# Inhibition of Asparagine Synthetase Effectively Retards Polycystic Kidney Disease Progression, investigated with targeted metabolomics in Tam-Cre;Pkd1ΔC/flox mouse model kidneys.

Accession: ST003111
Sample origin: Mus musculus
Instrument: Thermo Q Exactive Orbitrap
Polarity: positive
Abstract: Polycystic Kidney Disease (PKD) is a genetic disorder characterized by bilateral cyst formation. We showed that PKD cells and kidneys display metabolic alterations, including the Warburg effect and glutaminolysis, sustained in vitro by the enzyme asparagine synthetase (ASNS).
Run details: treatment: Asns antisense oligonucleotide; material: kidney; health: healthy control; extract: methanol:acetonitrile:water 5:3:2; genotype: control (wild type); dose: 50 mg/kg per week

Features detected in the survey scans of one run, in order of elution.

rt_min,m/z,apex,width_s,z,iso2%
0.69,195.123,6.0e5,2,-,-
0.69,261.058,6.0e5,1,-,-
0.69,284.099,5.9e5,1,-,-
0.69,215.139,5.9e5,1,-,-
0.69,245.161,5.7e5,1,-,-
0.69,215.048,5.7e5,1,-,-
0.69,298.115,5.7e5,1,-,-
0.69,276.144,5.6e5,1,-,-
0.69,233.149,5.5e5,1,-,-
0.69,285.102,5.4e5,1,-,-
0.69,303.071,5.2e5,1,-,-
0.69,349.117,5.1e5,1,-,-
0.69,251.070,5.0e5,1,-,-
0.69,148.043,5.0e5,1,-,-
0.69,208.064,5.0e5,1,-,-
0.69,145.050,4.8e5,1,-,-
0.69,190.107,4.7e5,2,-,-
0.69,190.071,4.6e5,1,-,-
0.69,113.035,4.1e5,2,-,-
0.69,172.060,4.1e5,1,-,-
0.69,433.106,4.0e5,1,-,-
0.69,350.101,3.9e5,1,-,-
0.69,234.145,3.9e5,1,-,-
0.69,176.055,3.8e5,1,-,-
0.69,278.572,3.6e5,1,-,-
0.69,188.092,3.6e5,1,-,-
0.69,230.990,3.4e5,1,-,-
0.69,77.023,3.2e5,1,-,-
0.69,262.128,3.2e5,1,-,-
0.69,233.059,3.2e5,1,-,-
0.69,260.160,3.2e5,2,-,-
0.69,147.044,3.1e5,1,-,-
0.69,227.103,3.1e5,1,-,-
0.69,710.078,3.1e5,1,-,-
0.69,114.055,3.0e5,2,-,-
0.69,437.134,3.0e5,1,-,-
0.69,281.149,3.0e5,1,-,-
0.69,300.199,2.9e5,1,-,-
0.69,304.102,2.8e5,1,-,-
0.69,320.091,2.8e5,1,-,-
0.69,176.092,2.8e5,2,-,-
0.69,276.180,2.7e5,1,-,-
0.69,334.043,2.7e5,1,-,-
0.69,316.212,2.6e5,1,-,-
0.69,209.056,2.5e5,1,-,-
0.69,231.134,2.4e5,1,-,-
0.69,213.123,2.4e5,1,-,-
0.69,154.050,2.4e5,1,-,-
0.69,245.113,2.3e5,1,-,-
0.69,240.036,2.2e5,1,-,-
0.69,101.060,2.2e5,1,-,-
0.69,181.053,2.2e5,1,-,-
0.69,114.091,2.2e5,1,-,-
0.69,561.193,2.0e5,1,-,-
0.69,177.087,2.0e5,2,-,-
0.69,203.103,2.0e5,1,-,-
0.69,384.213,1.9e5,1,-,-
0.69,294.861,1.8e5,1,-,-
0.69,126.055,1.8e5,2,-,-
0.69,381.079,1.6e5,2,-,-
0.69,158.081,1.6e5,3,-,-
0.69,159.113,1.6e5,2,-,-
0.69,85.029,1.6e5,2,-,-
0.69,321.130,1.5e5,2,-,-
0.69,236.164,1.3e5,1,-,-
0.69,182.985,1.9e6,1,-,-
0.69,205.097,1.7e6,2,1,-
0.69,141.959,1.3e6,1,-,-
0.69,188.071,1.3e6,2,-,-
0.69,217.105,1.1e6,1,-,-
0.69,287.980,6.7e5,1,-,-
0.69,250.038,6.4e5,1,-,-
0.69,172.097,5.5e5,2,-,-
0.69,709.934,2.9e5,1,-,-
0.69,128.071,2.2e5,2,-,-
0.69,231.084,1.5e5,1,-,-
0.69,127.039,1.4e5,72,-,-
0.70,89.507,2.4e6,2,-,-
0.70,261.131,2.1e6,2,1,-
0.70,142.026,9.7e5,3,-,-
0.70,239.149,8.8e5,4,-,-
0.70,99.512,5.6e5,2,-,-
0.70,172.977,4.0e5,2,-,-
0.70,343.211,3.2e5,84,-,-
0.70,112.018,3.1e5,1,-,-
0.70,97.515,3.1e5,2,-,-
0.70,177.032,2.6e5,1,-,-
0.70,131.501,2.1e5,1,-,-
0.70,108.015,1.5e5,2,-,-
0.70,240.181,1.2e5,2,-,-
0.70,220.118,8.4e5,2,1,-
0.70,238.045,1.1e5,1,-,-
0.71,235.165,2.2e6,2,1,-
0.71,305.157,4.1e5,4,-,-
0.71,284.207,2.6e5,4,-,-
0.71,191.962,2.6e5,6,-,-
0.71,169.986,1.5e5,1,-,-
0.71,237.956,1.3e5,2,-,-
0.71,255.232,1.2e5,67,-,-
0.71,247.058,1.2e5,4,-,-
0.71,275.053,9.9e4,4,-,-
0.71,281.095,8.3e4,2,-,-
0.71,100.076,6.6e5,16,-,-
0.71,175.126,5.9e5,3,-,-
0.71,195.003,1.7e5,4,-,-
0.71,240.152,1.1e5,3,-,-
0.72,560.079,1.2e5,3,-,-
0.72,113.000,3.9e5,5,-,-
0.72,372.545,2.9e5,4,2,-
0.72,140.011,9.2e4,5,-,-
0.72,155.010,8.3e4,4,-,-
0.73,173.021,7.5e5,5,-,-
0.73,246.170,3.0e5,4,-,-
0.74,283.175,4.1e5,5,1,-
0.74,176.954,8.5e4,6,-,-
0.74,130.159,9.4e4,3,-,-
0.75,291.907,2.3e5,7,-,-
0.75,229.907,4.2e5,6,-,-
0.75,231.904,1.4e5,6,-,-
0.76,189.087,5.3e5,3,1,-
0.76,184.060,9.5e4,3,-,-
0.76,211.069,2.1e5,2,-,-
0.76,327.201,9.6e4,3,-,-
0.77,149.940,5.2e5,6,-,-
0.77,344.930,1.9e5,4,-,-
0.77,205.064,1.3e5,2,-,-
0.77,217.118,1.0e5,2,-,-
0.77,215.016,1.7e6,4,1,-
0.77,131.930,7.2e5,6,-,-
0.77,206.045,4.4e5,3,1,-
0.77,448.290,3.3e5,2,1,-
0.77,230.990,1.9e5,3,-,-
0.77,236.998,1.8e5,3,-,-
0.77,213.983,1.5e5,6,-,-
0.77,284.134,1.4e5,2,-,-
0.77,173.957,1.0e5,6,-,-
0.78,170.961,2.5e5,6,-,-
0.78,133.927,2.2e5,6,-,-
0.78,304.912,9.8e4,3,-,-
0.78,176.952,8.8e4,6,-,-
0.78,151.937,1.8e5,6,-,-
0.79,113.964,1.8e6,1,-,-
0.79,360.829,9.9e4,3,-,-
0.79,74.060,3.5e5,4,-,-
0.80,193.930,7.4e5,3,-,-
0.80,234.957,6.6e5,3,1,-
0.80,211.941,3.4e5,4,-,-
0.80,126.987,1.7e5,2,-,-
0.80,113.071,9.5e4,17,-,-
0.80,111.020,1.6e6,14,1,-
0.80,127.979,6.9e5,4,-,-
0.80,105.520,6.4e5,5,-,-
0.80,145.990,3.4e5,4,-,-
0.80,169.006,2.3e5,4,-,-
0.80,88.076,1.5e5,5,-,-
0.80,99.010,1.2e5,5,-,-
0.80,229.975,3.7e5,3,-,-
0.80,168.983,1.6e5,6,-,-
0.81,182.029,1.7e5,4,-,-
0.81,261.491,1.4e5,4,-,-
0.81,173.985,1.1e5,7,-,-
0.81,201.991,9.9e4,5,-,-
0.81,90.507,3.9e5,3,-,-
0.81,140.996,1.4e5,10,-,-
0.82,186.993,1.3e5,15,-,-
0.82,108.015,1.3e5,22,-,-
0.82,155.974,1.1e5,56,-,-
0.82,106.520,9.2e4,6,-,-
0.83,261.995,1.6e5,5,-,-
0.83,99.512,2.0e6,5,1,-
0.83,428.037,4.8e5,6,1,-
0.83,160.964,1.0e5,53,-,-
0.83,222.504,8.7e4,4,-,-
0.84,185.983,1.7e5,57,-,-
0.84,137.988,1.2e5,14,-,-
0.84,159.969,1.4e6,5,-,-
0.84,190.988,1.4e5,14,-,-
0.85,205.126,1.2e5,2,-,-
0.85,241.975,4.8e5,4,1,-
0.85,211.069,1.6e5,3,-,-
0.85,169.990,1.3e5,5,-,-
0.86,215.016,1.6e6,1,-,-
0.86,189.087,2.6e5,2,-,-
0.86,283.001,1.5e5,5,-,-
0.86,259.985,9.0e4,5,-,-
0.86,169.036,3.0e5,2,-,-
0.86,278.572,1.1e5,1,-,-
0.86,224.128,1.0e5,7,-,-
0.87,99.512,1.8e6,1,-,-
0.87,182.081,1.0e6,1,-,-
0.87,251.070,1.3e5,1,-,-
0.87,309.089,1.3e5,1,-,-
0.87,284.134,9.0e4,2,-,-
0.87,179.048,8.6e4,2,-,-
0.87,123.055,2.1e6,2,1,-
0.87,166.053,5.6e5,2,-,-
0.87,150.058,3.7e5,1,-,-
0.87,129.018,3.6e5,1,-,-
0.87,148.043,3.6e5,2,-,-
0.87,608.089,3.1e5,10,-,-
